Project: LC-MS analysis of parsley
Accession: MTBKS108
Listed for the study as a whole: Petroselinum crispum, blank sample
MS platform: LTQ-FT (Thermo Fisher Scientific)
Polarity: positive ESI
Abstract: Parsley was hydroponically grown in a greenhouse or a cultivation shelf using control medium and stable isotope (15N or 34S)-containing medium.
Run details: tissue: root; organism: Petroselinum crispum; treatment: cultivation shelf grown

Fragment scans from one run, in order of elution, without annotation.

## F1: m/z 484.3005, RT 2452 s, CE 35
[430.387,6] [448.332,54] [466.330,100]

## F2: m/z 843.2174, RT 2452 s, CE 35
[258.046,6] [286.103,10] [301.192,100] [463.114,33] [549.198,36] [595.048,5] [667.341,4] [681.246,45] [711.190,55] [757.282,9] [799.411,6] [825.361,4]

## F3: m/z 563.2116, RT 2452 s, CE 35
[251.141,10] [277.323,9] [297.199,11] [303.354,14] [309.157,7] [314.862,7] [355.237,12] [380.888,12] [387.093,14] [401.445,19] [409.208,9] [411.132,13] [434.212,28] [443.004,8] [444.247,7] [475.311,11] [476.477,13] [491.147,8] [499.004,22] [516.517,19] [517.186,32] [518.504,11] [525.009,9] [526.343,16] [527.371,40] [540.309,22] [544.429,46] [545.420,100]

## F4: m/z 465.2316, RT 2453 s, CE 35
[207.142,9] [271.041,7] [288.993,7] [302.093,7] [303.095,24] [312.124,8] [333.245,16] [344.392,11] [378.213,27] [379.293,24] [384.208,10] [387.395,8] [391.367,12] [401.183,24] [402.234,17] [419.280,7] [420.058,10] [421.350,24] [429.679,12] [430.488,16] [435.252,9] [446.397,60] [447.281,100] [448.260,13] [453.207,6] [455.790,21] [456.428,9] [457.071,6]

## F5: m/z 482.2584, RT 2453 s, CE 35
[411.417,6] [420.683,5] [436.228,8] [439.309,7] [446.448,8] [463.342,15] [464.288,100] [465.210,24]

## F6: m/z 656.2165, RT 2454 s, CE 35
[204.842,24] [293.248,22] [331.116,24] [341.070,26] [349.239,19] [353.096,20] [379.239,96] [429.143,24] [458.560,19] [465.294,17] [471.373,21] [476.353,39] [493.926,19] [497.426,22] [516.312,21] [531.361,26] [540.598,30] [566.297,23] [570.372,17] [572.750,68] [581.504,34] [583.439,31] [590.330,82] [604.922,17] [609.183,17] [634.401,21] [637.476,98] [638.399,100]

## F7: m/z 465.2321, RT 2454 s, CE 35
[281.226,6] [285.292,7] [300.914,6] [301.762,8] [303.140,7] [304.011,7] [308.305,9] [333.255,10] [336.134,16] [364.115,10] [374.983,10] [377.319,13] [378.438,12] [379.331,16] [385.019,6] [394.280,9] [402.369,16] [403.284,14] [412.144,7] [418.991,17] [421.178,6] [427.889,9] [429.172,27] [435.160,8] [446.312,49] [447.303,100] [448.341,6] [455.927,9]

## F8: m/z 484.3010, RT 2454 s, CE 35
[430.354,6] [448.361,57] [466.370,100]

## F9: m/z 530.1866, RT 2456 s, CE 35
[175.082,6] [229.217,32] [247.094,100] [319.112,4] [348.164,5] [365.208,47] [383.179,30] [401.118,36] [407.052,4] [425.207,6] [433.191,8] [455.376,12] [458.690,12] [476.545,12] [477.182,22] [494.213,10] [494.891,48] [511.696,8] [512.428,29]

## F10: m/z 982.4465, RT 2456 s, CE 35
[342.343,17] [474.285,51] [586.374,19] [606.520,12] [700.242,4] [718.467,100] [738.371,35] [814.355,8] [832.537,6] [850.401,76]

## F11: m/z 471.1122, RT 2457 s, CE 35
[223.065,100] [224.142,82] [269.179,10] [299.205,31] [308.232,7] [343.264,5] [356.335,4] [385.185,5] [408.054,6] [425.928,16] [427.268,57] [428.305,22] [435.346,5] [436.097,11] [440.475,7] [453.275,27] [454.267,22] [455.187,4]

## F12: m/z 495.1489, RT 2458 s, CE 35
[152.112,11] [246.125,12] [247.215,61] [270.325,16] [285.239,19] [319.149,15] [335.073,14] [340.930,11] [355.303,16] [363.248,37] [388.882,12] [393.224,11] [396.294,12] [408.755,24] [413.431,33] [416.305,23] [420.228,15] [431.230,12] [449.078,31] [450.209,66] [451.325,93] [452.234,18] [459.223,12] [460.146,17] [476.297,40] [477.307,100] [478.488,40] [485.761,19]

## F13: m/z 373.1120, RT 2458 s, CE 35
[178.944,12] [203.152,12] [207.043,11] [211.166,8] [252.310,10] [271.223,16] [284.257,16] [287.349,8] [291.246,10] [297.050,12] [303.132,8] [307.946,13] [309.222,19] [310.285,10] [312.318,9] [313.352,17] [327.063,46] [329.084,16] [332.867,15] [337.221,25] [338.305,9] [341.379,18] [342.892,36] [354.263,66] [355.264,100] [356.276,13] [363.654,19] [364.998,9]

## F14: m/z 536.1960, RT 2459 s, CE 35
[153.080,5] [163.092,10] [181.046,100] [287.279,6] [288.147,11] [303.026,8] [307.146,8] [320.209,6] [320.964,40] [325.207,5] [338.977,39] [356.133,30] [357.008,5] [403.409,4] [407.300,5] [411.310,4] [424.033,6] [491.228,22] [492.255,44] [495.007,6] [497.408,5] [500.547,9] [509.139,4] [517.503,13] [518.301,20]

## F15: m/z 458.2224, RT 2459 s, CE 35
[145.021,5] [162.968,14] [264.779,4] [302.724,7] [320.337,19] [320.969,64] [338.895,100] [413.315,6] [439.427,8] [440.267,18] [441.189,6]

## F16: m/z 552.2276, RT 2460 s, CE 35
[170.064,13] [179.047,5] [211.041,100] [487.727,4] [507.555,4] [508.276,8] [534.458,13]

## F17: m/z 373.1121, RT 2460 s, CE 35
[177.127,6] [179.069,7] [197.072,24] [202.142,5] [203.830,9] [206.185,7] [211.000,11] [212.258,7] [229.181,7] [241.152,9] [253.082,8] [302.771,5] [311.141,26] [312.119,9] [313.148,13] [327.107,49] [329.083,7] [329.986,9] [341.248,5] [343.253,12] [345.202,10] [346.853,7] [351.139,6] [354.277,37] [355.206,100] [356.257,5] [363.195,8] [364.416,12]

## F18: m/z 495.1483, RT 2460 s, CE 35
[201.096,7] [229.123,20] [247.214,26] [262.293,13] [313.225,6] [332.305,9] [336.144,7] [345.091,9] [347.052,6] [387.676,8] [405.464,7] [407.012,9] [408.411,8] [409.203,11] [414.117,8] [421.486,11] [434.516,14] [435.344,8] [447.220,9] [450.295,37] [451.291,15] [458.284,15] [459.429,20] [464.022,17] [474.221,10] [476.402,24] [477.175,100] [478.112,15]

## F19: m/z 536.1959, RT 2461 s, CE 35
[162.900,5] [181.105,100] [228.889,5] [288.350,9] [306.968,6] [321.222,19] [338.992,22] [356.138,22] [359.378,6] [403.314,8] [404.274,4] [423.675,4] [491.327,17] [492.257,41] [494.946,4] [498.808,6] [517.520,6] [518.292,18] [527.074,4]

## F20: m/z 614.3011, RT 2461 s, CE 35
[306.985,11] [331.307,11] [416.162,13] [437.670,14] [449.124,11] [450.281,26] [451.401,16] [452.395,20] [458.941,10] [467.260,22] [468.410,25] [469.467,9] [484.487,11] [485.353,10] [507.771,11] [532.608,15] [534.176,10] [538.849,17] [547.516,10] [569.389,27] [570.400,19] [578.587,14] [583.270,10] [592.269,12] [596.288,100] [597.373,12] [601.189,12] [604.528,13]

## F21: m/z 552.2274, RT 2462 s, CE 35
[169.942,15] [211.088,100] [534.397,6]

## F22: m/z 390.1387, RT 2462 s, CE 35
[197.059,19] [355.204,21] [372.160,30] [372.886,100]

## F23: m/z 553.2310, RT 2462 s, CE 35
[170.125,13] [171.051,4] [178.975,6] [179.892,5] [211.048,100] [212.041,51] [325.056,8] [478.925,5] [491.177,4] [507.338,9] [508.322,6] [509.167,11] [517.320,4] [534.276,13] [535.315,11]

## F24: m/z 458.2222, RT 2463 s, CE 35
[145.000,6] [162.891,19] [302.865,7] [320.368,22] [321.030,70] [338.876,100] [413.224,5] [414.314,4] [439.481,8] [440.238,13] [440.953,8]

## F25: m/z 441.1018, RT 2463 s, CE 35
[192.985,100] [422.231,7] [423.228,6]

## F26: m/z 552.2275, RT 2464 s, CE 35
[170.082,19] [179.141,4] [211.015,100] [212.118,42] [479.786,5] [509.270,18] [534.319,7] [535.146,15] [543.481,5] [544.126,7]

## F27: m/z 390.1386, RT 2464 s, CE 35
[197.010,15] [355.074,27] [372.344,31] [373.040,100]

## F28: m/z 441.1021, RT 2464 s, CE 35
[192.994,100] [422.232,5] [423.236,6]

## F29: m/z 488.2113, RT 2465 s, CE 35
[223.185,9] [326.266,100] [470.381,6]

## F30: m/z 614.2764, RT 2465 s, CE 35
[365.280,10] [375.257,14] [392.780,14] [401.737,11] [429.438,13] [434.244,10] [438.177,30] [449.308,24] [451.521,42] [465.408,10] [467.394,20] [480.756,9] [482.321,11] [485.242,15] [498.136,13] [501.143,15] [524.124,17] [527.485,17] [536.884,12] [552.245,12] [569.143,34] [570.303,63] [577.529,15] [578.307,15] [579.322,25] [582.515,19] [595.325,25] [596.407,100]

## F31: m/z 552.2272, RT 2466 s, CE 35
[179.165,5] [180.191,4] [211.051,43] [212.029,22] [213.073,23] [232.911,8] [272.092,5] [287.152,20] [301.320,4] [374.056,5] [392.092,44] [399.919,5] [425.286,11] [452.178,6] [473.136,100] [479.566,10] [480.707,5] [506.240,4] [509.138,4] [510.417,7] [516.629,5] [519.221,5] [535.252,10] [536.380,33]

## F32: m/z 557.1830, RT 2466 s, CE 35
[395.228,100]

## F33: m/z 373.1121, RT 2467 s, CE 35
[245.112,5] [272.181,13] [288.144,5] [300.057,7] [308.207,14] [312.305,4] [326.368,5] [328.201,28] [338.217,7] [342.254,7] [344.394,5] [348.820,6] [356.073,100] [357.136,17] [359.183,6] [365.225,14] [367.401,6]

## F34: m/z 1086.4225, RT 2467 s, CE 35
[331.951,39] [488.888,73] [815.508,31] [905.553,39] [941.378,90] [990.714,86] [1041.864,100] [1068.714,90]

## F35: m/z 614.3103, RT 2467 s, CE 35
[344.968,12] [415.240,8] [417.351,7] [418.038,7] [424.909,8] [436.362,15] [437.320,8] [451.227,14] [452.425,16] [459.365,8] [467.125,13] [484.420,9] [491.823,12] [510.375,7] [512.404,7] [525.161,8] [529.229,7] [539.272,10] [547.898,15] [553.427,8] [556.585,7] [560.385,13] [568.177,9] [570.582,9] [578.273,28] [595.241,12] [596.282,100] [597.433,8]

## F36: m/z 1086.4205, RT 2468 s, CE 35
[676.391,37] [855.367,39] [911.923,19] [922.579,29] [944.511,20] [957.530,25] [1070.161,100]

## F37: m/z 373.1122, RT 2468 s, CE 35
[128.054,12] [163.122,7] [195.968,5] [197.174,9] [197.880,6] [199.208,8] [211.208,6] [212.188,10] [239.222,6] [251.279,6] [268.975,10] [272.048,12] [289.838,7] [296.044,5] [298.178,7] [308.095,46] [311.084,14] [314.320,17] [315.949,14] [327.066,21] [328.268,44] [329.272,11] [336.844,6] [355.212,59] [356.201,100] [357.193,56] [364.126,15] [364.862,61]

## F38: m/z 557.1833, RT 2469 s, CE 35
[395.224,100]

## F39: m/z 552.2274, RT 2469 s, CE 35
[211.065,14] [212.083,11] [213.148,13] [287.226,23] [368.210,5] [392.137,30] [473.216,100] [535.344,9] [536.294,12]

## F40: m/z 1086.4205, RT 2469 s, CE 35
[912.366,22] [925.462,16] [965.835,50] [1003.574,100]

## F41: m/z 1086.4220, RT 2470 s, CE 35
[402.119,55] [457.537,31] [565.385,55] [664.885,100] [867.945,44] [880.402,19] [925.616,30] [955.050,37] [1055.494,47]

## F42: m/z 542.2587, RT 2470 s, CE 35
[189.206,10] [252.281,15] [295.119,20] [327.164,82] [328.240,9] [345.220,77] [355.010,7] [365.075,16] [377.238,9] [379.215,25] [380.273,43] [393.117,13] [401.964,11] [413.151,59] [455.009,7] [461.405,15] [489.307,7] [496.325,11] [497.379,10] [498.390,20] [505.556,8] [506.415,11] [507.121,7] [523.372,15] [524.544,100] [525.326,15] [527.316,10] [534.080,8]

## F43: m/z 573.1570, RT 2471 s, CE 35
[265.234,7] [297.151,17] [411.118,16] [443.252,100] [444.326,18] [497.347,13] [554.404,7]

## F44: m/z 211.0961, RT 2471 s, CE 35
[147.043,9] [165.010,8] [170.015,39] [178.992,100] [183.083,8] [193.098,8] [196.112,10]

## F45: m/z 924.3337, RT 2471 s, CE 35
[307.975,26] [421.291,12] [516.062,12] [517.442,19] [546.008,15] [564.608,29] [575.376,22] [588.778,19] [648.529,18] [683.309,18] [732.415,12] [749.130,11] [753.337,33] [757.165,14] [761.284,13] [762.676,23] [775.232,30] [777.631,43] [791.304,6] [794.064,19] [795.426,10] [798.026,13] [834.007,5] [865.429,40] [880.549,25] [891.993,30] [905.223,100] [906.653,73]

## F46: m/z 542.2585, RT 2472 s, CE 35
[163.133,6] [215.079,6] [295.185,9] [308.227,9] [312.365,6] [327.320,25] [345.058,74] [362.219,27] [362.945,38] [365.129,14] [366.252,21] [379.141,27] [380.221,29] [408.113,6] [411.957,5] [413.240,17] [454.430,6] [482.557,6] [494.559,6] [495.776,15] [504.056,5] [506.096,5] [507.413,18] [523.399,8] [524.363,100] [525.118,17] [532.861,7] [533.838,11]

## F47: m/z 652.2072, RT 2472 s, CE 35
[203.024,14] [211.006,100] [231.106,26] [235.080,49] [248.873,30] [271.148,4] [273.113,7] [277.129,14] [285.153,10] [303.047,4] [319.134,19] [389.098,30] [405.193,10] [406.880,43] [423.279,41] [424.739,41] [440.414,6] [441.089,16] [457.252,5] [458.939,26] [476.209,6] [487.803,4] [573.077,6] [629.796,4] [633.342,20] [634.328,28] [642.455,6]

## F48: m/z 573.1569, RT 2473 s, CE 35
[265.274,7] [297.154,23] [411.167,15] [443.215,100] [444.278,18] [497.263,9] [554.289,5] [555.360,4]

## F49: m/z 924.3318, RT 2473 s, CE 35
[321.318,46] [407.413,23] [426.902,26] [463.289,45] [466.125,41] [479.272,59] [641.679,30] [658.365,18] [675.571,50] [684.158,27] [719.528,42] [731.310,17] [744.320,26] [747.586,82] [761.314,72] [791.491,23] [794.676,29] [845.175,32] [861.746,16] [871.324,41] [879.117,38] [884.184,87] [889.497,36] [892.541,72] [894.520,16] [895.362,29] [905.765,86] [906.512,100]

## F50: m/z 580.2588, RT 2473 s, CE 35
[170.010,10] [179.104,9] [211.090,100] [417.100,6] [418.247,12] [561.470,8] [562.243,16]

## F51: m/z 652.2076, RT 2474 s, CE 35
[203.141,17] [211.088,100] [231.058,37] [235.091,62] [249.005,27] [260.824,8] [273.090,12] [277.051,41] [285.093,7] [303.003,9] [319.294,18] [352.914,8] [370.905,10] [389.063,41] [405.288,9] [406.989,74] [422.986,86] [424.858,40] [440.893,38] [442.139,10] [459.337,15] [476.329,5] [490.347,5] [562.048,6] [581.421,6] [617.563,7] [633.218,8] [634.565,19]
